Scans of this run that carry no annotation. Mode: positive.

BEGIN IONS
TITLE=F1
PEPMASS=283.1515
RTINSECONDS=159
115.0847 87
141.1039 56
183.0592 46
217.0662 38
237.0295 76
247.1278 38
249.1163 36
256.8630 40
265.1536 88
267.1436 32
281.1314 39
283.1524 100
END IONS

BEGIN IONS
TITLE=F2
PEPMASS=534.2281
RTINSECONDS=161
114.0998 14
137.0597 56
138.0652 21
149.0579 16
163.0560 20
180.0699 19
181.0423 16
193.0803 28
195.0799 25
212.0983 16
225.1479 16
243.0881 15
249.0913 21
253.0891 17
257.1181 15
263.0685 23
271.0971 100
272.0920 14
282.0957 15
291.1184 17
298.1100 14
303.1528 18
349.1695 16
381.0862 14
481.1902 15
499.1907 15
513.1584 14
513.2890 19
END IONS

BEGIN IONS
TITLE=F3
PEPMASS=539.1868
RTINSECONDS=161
138.0615 17
139.0594 18
163.0307 26
175.0502 17
181.0517 22
225.1003 22
241.0592 19
253.1537 17
267.0594 23
268.1586 21
277.0732 22
279.0988 18
281.1228 26
285.1056 17
285.1559 17
293.0961 26
297.1362 20
311.1137 17
315.1098 18
323.1250 18
340.1242 17
378.3167 16
434.9880 19
492.1361 21
497.7885 21
498.9823 27
507.5136 16
539.1905 100
END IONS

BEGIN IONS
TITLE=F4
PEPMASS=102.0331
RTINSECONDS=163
79.0168 27
88.0215 85
89.0209 37
97.0280 100
END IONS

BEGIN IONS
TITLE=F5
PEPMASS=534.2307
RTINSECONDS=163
137.0616 100
151.0719 40
166.0551 26
211.0792 30
249.0726 27
265.0846 27
267.0984 33
269.1100 31
271.0917 36
283.1620 33
285.0586 30
285.1156 33
293.0961 26
297.1122 31
300.1870 36
305.0805 40
306.0848 39
315.1267 43
321.1233 30
327.1235 32
435.1041 38
452.1699 29
471.1086 33
481.1778 30
484.1423 38
513.3073 31
517.1655 30
529.6179 45
END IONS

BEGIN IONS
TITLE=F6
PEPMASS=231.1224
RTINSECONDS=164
125.8952 32
129.8290 25
167.0659 48
171.1011 28
177.0681 49
180.0780 26
188.0502 23
192.0514 55
207.0048 12
213.0491 28
213.1031 28
213.1246 26
214.9248 45
218.0986 45
231.1262 100
END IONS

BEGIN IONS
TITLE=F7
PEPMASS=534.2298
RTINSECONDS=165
115.0383 36
137.0614 100
145.1208 40
164.0451 35
179.0417 36
179.0737 41
181.0513 44
202.0551 43
213.9641 55
226.2261 42
232.1489 39
257.1405 50
271.1019 39
273.1198 55
299.1407 36
302.2018 59
310.1396 36
315.1160 36
316.1163 41
321.1304 45
338.1728 41
359.1585 40
410.0677 39
418.0367 46
433.1640 46
437.1882 36
481.1811 44
531.5090 41
END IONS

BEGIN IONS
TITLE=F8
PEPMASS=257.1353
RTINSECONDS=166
93.0705 27
105.0332 14
126.0580 20
139.0758 8
144.1024 17
161.1047 24
163.0734 30
177.0866 17
188.0856 17
205.1213 28
211.1354 15
221.1094 17
223.1597 6
229.0425 12
231.0808 17
239.1462 19
241.1456 16
241.2104 15
249.0632 19
257.1338 100
END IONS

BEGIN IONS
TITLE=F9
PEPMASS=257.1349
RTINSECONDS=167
111.0792 23
113.0596 25
123.0451 27
125.0333 22
172.0566 25
174.1045 36
193.1604 30
199.0931 17
212.0635 27
217.0780 34
233.2161 19
238.1126 30
238.2216 20
239.1215 25
239.1523 14
257.1325 100
END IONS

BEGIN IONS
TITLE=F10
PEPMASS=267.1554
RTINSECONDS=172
101.0618 9
117.0663 16
120.0796 8
138.9328 19
158.1234 16
172.0462 11
187.0726 15
200.9516 8
210.1226 8
211.0688 11
233.0796 9
234.1461 1
247.0873 8
249.1106 8
249.1346 11
249.1425 16
267.1561 100
END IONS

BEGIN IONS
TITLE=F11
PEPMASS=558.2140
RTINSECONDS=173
103.0561 47
139.0312 28
141.1016 38
181.0509 100
214.1443 37
214.9072 34
229.0905 34
249.1070 38
251.1241 44
255.0820 36
257.0703 36
265.0793 34
287.1735 29
291.1150 41
301.1209 31
323.1319 43
329.1345 29
340.1753 34
374.0634 39
382.6595 30
395.0745 43
427.2072 54
443.2527 36
488.8689 31
500.1061 54
515.3177 29
516.2568 43
556.1756 32
END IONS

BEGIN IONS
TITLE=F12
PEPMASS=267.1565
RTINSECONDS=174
95.0912 15
98.1355 15
101.0199 11
107.9793 13
109.0995 12
120.0208 9
129.0531 5
183.1024 8
204.0720 11
225.0852 10
232.1911 13
234.9011 8
238.8388 9
239.1400 15
249.1462 12
250.1089 9
251.0876 10
254.0923 2
267.1555 100
END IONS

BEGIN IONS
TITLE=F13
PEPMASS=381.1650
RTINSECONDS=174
125.0956 13
139.0429 14
146.9007 19
163.0738 13
181.0476 13
181.0770 25
189.1175 18
203.1160 12
203.9953 13
210.1110 12
220.1467 18
251.1443 16
262.0763 13
285.1591 15
302.9659 21
319.1134 16
319.1632 12
333.1319 16
341.7721 19
345.1401 47
346.1078 17
346.1499 16
363.1526 56
364.1520 37
366.2039 16
366.2914 12
373.1489 17
381.1643 100
END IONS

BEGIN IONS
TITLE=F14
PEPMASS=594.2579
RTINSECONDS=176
99.0436 21
137.0599 30
155.0488 21
167.0762 24
181.0448 41
185.0877 20
197.0771 100
199.0932 26
229.1117 22
233.0881 25
263.0880 21
289.0699 20
291.0870 22
303.0866 24
304.0708 23
309.1636 19
311.1347 20
313.1577 21
329.0950 20
331.2190 26
337.1353 25
387.2270 23
396.1383 22
431.0208 36
480.0653 23
550.1396 26
579.1850 24
591.6959 28
END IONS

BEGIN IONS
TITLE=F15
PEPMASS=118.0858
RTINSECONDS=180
118.0384 18
118.0853 100
118.5335 8
END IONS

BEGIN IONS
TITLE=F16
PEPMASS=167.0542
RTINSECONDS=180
120.0600 36
122.0570 37
124.0860 36
132.0011 32
141.1016 25
144.0069 16
144.0951 21
146.0562 37
150.0449 25
151.0963 34
167.0535 100
END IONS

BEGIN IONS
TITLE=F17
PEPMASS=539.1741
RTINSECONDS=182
84.0813 52
126.0960 44
175.0370 100
175.0633 63
179.0696 56
181.0504 70
185.1606 50
219.1027 52
222.1274 61
237.1105 50
261.0861 70
267.1544 80
268.1584 71
293.1265 45
307.1499 54
343.1075 45
343.1444 44
353.1892 54
365.0522 44
373.2527 81
404.0832 44
412.3129 79
452.1871 44
475.1991 52
507.1730 84
521.2738 49
537.1725 84
539.1718 51
END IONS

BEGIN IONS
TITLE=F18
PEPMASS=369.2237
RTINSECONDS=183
93.9258 29
133.0860 32
155.0983 29
167.0736 43
167.0993 35
174.1334 37
177.0839 38
192.1753 24
221.1270 35
244.0872 33
258.1360 48
259.0503 35
272.1644 49
273.9021 24
275.1670 54
295.1449 21
331.1465 35
349.2066 17
351.1970 43
367.1687 23
367.2068 79
369.2218 100
END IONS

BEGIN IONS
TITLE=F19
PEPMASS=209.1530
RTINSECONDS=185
99.0819 67
107.9483 27
109.0735 69
109.1039 50
113.1019 46
121.0291 47
123.0793 61
123.0959 63
133.0998 51
137.0925 35
148.9341 46
149.1356 61
151.1113 100
153.0846 15
162.0068 48
172.9314 37
178.9991 63
191.1444 70
193.1439 39
209.1499 66
END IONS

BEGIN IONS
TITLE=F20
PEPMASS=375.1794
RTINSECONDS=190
95.0447 46
127.1093 52
145.0489 43
148.0644 35
161.0543 41
167.0659 39
177.0885 100
177.1157 33
178.0986 37
179.0972 46
185.0471 56
193.0847 82
195.0994 33
196.1031 42
201.0954 32
215.0676 56
221.1182 41
227.0281 46
233.0280 41
251.1255 43
251.1602 48
305.1186 44
319.1491 39
323.2249 46
339.0250 32
339.1788 35
362.0123 32
375.1833 42
END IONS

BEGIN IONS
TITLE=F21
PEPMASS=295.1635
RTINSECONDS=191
105.0679 7
109.1206 15
139.0492 64
140.0528 8
150.9718 10
161.0543 10
211.0805 12
217.0811 6
218.0546 14
225.1032 10
231.1292 13
250.0242 8
267.1601 5
271.0474 7
272.0138 8
277.1616 17
278.1762 7
290.9016 3
295.1645 100
END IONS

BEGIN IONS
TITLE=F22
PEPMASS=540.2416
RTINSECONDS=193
133.0998 53
137.0556 37
138.0999 49
140.0683 56
150.0644 36
165.0856 36
175.0765 50
181.0484 85
182.0521 64
185.0958 38
193.0804 50
235.7520 40
263.0718 37
264.0885 41
273.1329 44
292.1030 40
303.2360 47
304.1748 62
323.1034 47
325.0288 50
325.1041 36
343.1021 68
349.1993 46
351.1698 100
502.7594 45
503.2008 37
521.1242 44
524.1465 37
END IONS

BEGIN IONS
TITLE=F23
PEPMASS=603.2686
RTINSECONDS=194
151.1158 10
167.0724 13
181.0422 11
181.0877 12
185.0854 11
190.0591 12
190.9646 12
209.0404 13
217.0809 13
233.0796 17
245.0697 36
246.0710 21
250.1498 10
263.0799 37
264.0270 12
264.0836 32
265.0682 11
301.1451 12
315.1237 11
338.2018 10
368.1772 11
415.1656 100
416.1640 16
417.1685 24
424.1884 13
433.1646 10
503.1204 12
506.1661 13
END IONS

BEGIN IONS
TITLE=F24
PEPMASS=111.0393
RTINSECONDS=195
88.0257 100
96.0065 34
99.0118 50
102.1339 20
108.0185 65
END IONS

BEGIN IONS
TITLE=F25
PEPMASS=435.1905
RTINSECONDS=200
107.0501 26
121.0401 17
126.0692 17
127.0353 14
133.0634 52
139.0531 34
157.0978 18
181.0498 19
219.0685 17
221.0828 14
234.0793 16
235.0993 16
241.0746 14
247.0905 15
276.0714 18
281.1083 19
323.0999 13
327.1972 18
374.1905 15
392.2033 14
399.1512 14
405.0550 14
415.1274 20
417.1997 16
417.3581 15
418.1545 15
433.2193 18
435.1948 100
END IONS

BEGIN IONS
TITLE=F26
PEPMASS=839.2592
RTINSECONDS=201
141.0734 27
151.0374 35
155.0736 30
163.0434 33
181.0482 100
182.0548 63
209.0779 32
223.1419 26
271.1062 35
273.1461 28
283.1017 34
293.1028 43
295.1314 29
313.0885 51
324.3232 30
325.0888 27
341.0633 31
343.1114 32
343.1924 28
345.1360 35
356.1245 26
380.1245 30
429.0790 30
467.1772 28
497.1676 29
511.2330 29
601.8945 27
741.2208 26
END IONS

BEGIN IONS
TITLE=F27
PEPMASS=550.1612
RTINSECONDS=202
133.0631 26
181.0464 20
183.0648 21
183.1455 20
186.1033 25
187.9030 20
192.0408 29
196.0920 20
197.0592 20
205.0786 22
207.0906 22
218.0898 21
221.0405 46
234.0702 20
237.0970 25
241.1333 22
290.2983 26
291.1592 22
298.0483 20
327.0821 22
336.2307 29
337.0879 24
516.9755 25
520.1082 22
531.5044 24
541.2651 21
548.5695 20
550.1625 100
END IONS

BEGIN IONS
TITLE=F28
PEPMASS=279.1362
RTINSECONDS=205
123.0407 96
124.0838 43
163.0789 57
165.0063 59
168.0515 64
186.1304 14
187.0672 100
190.0235 61
192.0872 64
204.0947 33
211.0718 53
219.0214 49
225.1568 51
233.1282 43
237.0970 54
238.0898 49
254.0480 54
258.0913 57
269.0773 88
END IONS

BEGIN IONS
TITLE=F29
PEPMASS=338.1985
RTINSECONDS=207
109.0977 92
123.0473 100
174.1019 67
198.9613 8
210.1168 68
236.0542 73
249.0316 53
265.1167 60
286.0998 94
298.0550 41
299.0546 51
301.1657 8
312.1944 79
317.0641 52
319.9201 62
321.3083 42
322.2069 58
323.0818 48
338.1981 64
END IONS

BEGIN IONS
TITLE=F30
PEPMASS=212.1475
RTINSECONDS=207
105.0678 32
146.9320 27
149.0601 100
150.0595 30
188.0909 39
193.1710 28
195.1297 28
END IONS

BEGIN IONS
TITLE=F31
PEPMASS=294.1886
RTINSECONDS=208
107.0722 22
115.9932 49
116.1196 33
121.0968 15
124.1257 17
135.0830 28
139.1135 29
150.1130 32
155.1031 23
175.1210 21
176.0272 11
193.1561 22
203.1200 34
211.1293 62
211.1698 19
212.1387 17
218.0954 17
223.0496 29
236.0724 19
241.1375 47
248.1507 27
254.0921 12
259.1535 100
265.1586 23
277.1754 28
END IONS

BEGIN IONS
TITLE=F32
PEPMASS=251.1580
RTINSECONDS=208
95.0795 15
119.0448 14
143.1040 18
147.1199 19
151.0742 23
165.0802 13
173.0593 17
183.0780 15
188.0717 18
191.0744 30
192.1200 17
200.0759 17
208.1330 5
210.9763 14
220.1140 15
232.1364 9
235.1508 12
239.7335 12
251.1612 100
END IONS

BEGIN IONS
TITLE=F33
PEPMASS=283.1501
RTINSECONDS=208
84.0302 20
89.0620 31
133.0790 29
139.0405 27
145.1014 23
159.1198 27
171.1165 25
181.1652 14
189.0517 19
221.1180 6
223.1238 24
227.1237 18
235.0807 18
244.8890 16
245.1846 13
247.1371 15
248.1288 16
249.1445 23
257.1115 14
259.1172 4
263.0296 20
263.0973 8
265.1780 17
265.2849 27
281.1346 19
283.1530 100
END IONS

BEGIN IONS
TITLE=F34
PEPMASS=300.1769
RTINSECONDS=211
111.0751 28
133.0860 10
175.1185 20
178.1331 21
181.0637 22
187.0700 6
205.1270 25
206.0876 22
211.0759 36
221.1182 24
223.1389 23
227.1209 32
241.1394 17
243.0540 26
245.0728 17
247.1248 7
264.1240 29
264.1563 10
265.1556 22
265.2948 18
266.1504 19
281.0716 33
281.1533 31
283.1559 100
283.2589 22
END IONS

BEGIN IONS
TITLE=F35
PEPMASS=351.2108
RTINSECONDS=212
111.0457 13
121.1035 18
152.1121 12
167.0710 19
175.0133 14
202.1059 13
219.0655 13
235.0934 34
239.1400 16
251.1349 9
253.1015 19
259.0759 14
276.1242 20
281.1015 13
286.2142 14
293.1307 43
307.2404 14
309.2134 20
311.0469 11
313.9321 20
316.1833 16
323.2070 15
331.1863 15
333.1917 20
333.2163 12
349.1435 13
349.2104 18
351.2143 100
END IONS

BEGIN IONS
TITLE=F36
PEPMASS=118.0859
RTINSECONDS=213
116.9652 27
117.0899 18
118.0856 100
END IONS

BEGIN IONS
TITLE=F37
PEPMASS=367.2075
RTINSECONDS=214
101.0558 45
111.0456 67
111.0834 53
131.0685 38
143.1064 43
153.0968 31
154.1317 38
167.1017 50
183.0969 35
192.9035 44
211.0976 48
219.9460 60
223.1269 50
225.1000 35
252.1379 73
253.1772 46
260.1071 47
273.1392 29
297.1393 49
309.0794 30
313.1047 40
313.1610 41
316.9755 35
348.1374 36
365.0823 30
365.1583 32
365.1885 44
367.2045 100
END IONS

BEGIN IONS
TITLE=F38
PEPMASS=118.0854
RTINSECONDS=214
100.0332 4
118.0853 100
END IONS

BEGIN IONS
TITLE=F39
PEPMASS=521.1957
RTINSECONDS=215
109.0250 17
139.0710 15
143.1041 17
146.0105 18
161.0578 19
165.0522 18
177.0521 19
181.0487 100
187.0889 16
193.0912 15
199.0706 15
256.9554 17
265.1166 22
280.1290 21
287.0824 22
297.1472 16
325.0915 14
332.1165 13
341.1475 14
342.1249 14
343.1113 18
359.1242 18
359.1732 23
377.8871 18
402.1152 20
415.2242 19
471.1728 17
508.5122 22
END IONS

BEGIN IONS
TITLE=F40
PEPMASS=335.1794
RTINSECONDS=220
96.0435 44
97.0240 44
103.0803 35
149.0554 35
150.0620 33
179.0151 34
179.1108 58
192.1285 35
204.0862 38
205.0216 35
207.0591 32
237.1092 63
239.0662 50
256.2422 42
266.0822 36
270.0956 22
296.0062 14
297.1428 15
298.0894 59
311.8293 52
315.0673 31
317.1137 28
317.2624 33
322.3712 42
330.8788 11
332.0298 8
333.1972 38
335.1837 100
END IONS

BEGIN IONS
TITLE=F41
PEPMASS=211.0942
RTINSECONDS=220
87.0492 34
105.0312 47
111.0771 45
121.0969 54
123.0429 66
133.1112 65
139.1039 54
149.0598 53
150.0327 37
151.0743 59
166.8244 23
169.9873 42
192.1037 50
193.1328 55
195.1208 100
209.0951 38
END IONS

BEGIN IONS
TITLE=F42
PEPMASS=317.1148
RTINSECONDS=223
107.0516 100
133.0609 37
133.0815 11
149.0580 19
150.0572 5
155.0192 14
159.0048 30
161.0695 32
177.0100 46
185.0418 30
199.0428 26
200.0932 18
232.0702 22
238.0440 18
249.0225 25
251.1036 28
260.0966 33
267.0399 28
281.1818 29
282.1761 24
291.0363 37
299.0858 33
311.0507 20
315.1838 18
END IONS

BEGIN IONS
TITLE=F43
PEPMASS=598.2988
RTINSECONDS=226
183.0676 34
183.1080 36
184.0709 100
189.1150 36
191.0665 31
203.0682 39
210.0768 38
211.0922 41
257.0865 34
304.0780 37
317.1070 33
320.0948 45
327.1183 33
340.1684 44
375.0797 35
419.2247 32
429.6973 33
479.2907 45
548.4861 33
569.1583 36
572.3593 35
579.2142 39
581.6760 45
582.2180 38
595.1639 42
596.2798 35
596.3527 35
598.2990 39
END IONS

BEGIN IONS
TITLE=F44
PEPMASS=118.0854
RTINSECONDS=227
117.1073 18
118.0882 100
118.1249 20
118.4839 7
END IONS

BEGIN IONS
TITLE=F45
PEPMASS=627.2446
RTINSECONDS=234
129.0577 40
148.0524 36
162.0296 33
163.1450 41
177.0537 69
181.0469 100
182.0629 45
191.0645 39
192.0706 39
209.0800 80
209.1080 34
210.0766 33
219.0980 39
223.0914 35
241.0098 39
264.0789 44
301.1107 40
303.1391 40
307.1012 43
309.1161 37
309.1916 50
379.2336 39
417.1444 69
418.1829 34
438.6609 34
579.1898 42
597.2377 36
606.2235 40
END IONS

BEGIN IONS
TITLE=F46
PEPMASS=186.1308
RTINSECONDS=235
97.9879 33
146.0299 11
148.0838 31
151.1110 29
161.9765 35
162.0083 40
163.1151 100
163.1348 38
181.1253 33
186.1331 38
END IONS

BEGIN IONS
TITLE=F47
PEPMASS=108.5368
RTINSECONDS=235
98.5089 100
END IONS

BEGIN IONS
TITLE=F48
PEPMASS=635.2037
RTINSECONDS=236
179.0721 49
181.0531 70
189.1314 49
191.0674 100
200.0735 55
205.0959 57
209.0723 59
210.0883 52
233.0799 49
263.0874 64
269.1350 66
368.2234 55
373.0803 53
409.1145 50
417.1602 88
428.1122 54
431.1243 51
435.4693 76
440.1349 62
441.1570 71
467.1819 58
533.3259 55
536.1255 56
546.8531 52
548.2032 58
561.1241 47
633.2008 58
633.3409 50
END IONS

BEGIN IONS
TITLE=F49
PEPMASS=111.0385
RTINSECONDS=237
87.0030 99
88.0016 92
88.0218 92
92.1102 86
96.0105 60
97.0280 69
98.9032 39
100.0313 100
100.0711 60
END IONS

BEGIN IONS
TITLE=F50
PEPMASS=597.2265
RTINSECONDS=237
91.0544 48
103.0522 34
133.0655 36
161.0611 37
172.1064 48
179.0667 48
181.0516 40
182.0549 43
189.0576 32
189.1095 40
191.0689 100
193.0869 38
207.0678 41
207.1050 38
209.0793 40
211.1268 37
225.0675 39
233.0828 36
263.0932 36
307.1536 39
334.1817 33
337.1537 33
345.2063 40
417.1508 86
434.0847 33
507.2137 41
521.3015 46
595.3528 43
END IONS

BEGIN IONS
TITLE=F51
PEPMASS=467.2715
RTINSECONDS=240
93.0705 24
140.0529 20
189.1137 30
192.2169 15
195.0607 17
209.0781 18
210.1113 17
217.0665 17
229.1239 20
241.1149 15
251.1281 18
303.1635 21
307.0596 19
325.1437 17
330.1455 21
333.1105 16
336.2163 17
341.1664 16
363.2998 15
385.2465 17
387.1452 20
402.1757 20
409.2029 19
441.2130 18
449.1996 17
452.2933 21
465.2630 31
467.2728 100
END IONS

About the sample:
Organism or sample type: Homo sapiens
Mass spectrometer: maXis
Clinical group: healthy
Method: C18 positive ESI, maXis Q-TOF
Material: skin swab, Foot
Time: week 8.5
Treatment: personal products resumed
Title: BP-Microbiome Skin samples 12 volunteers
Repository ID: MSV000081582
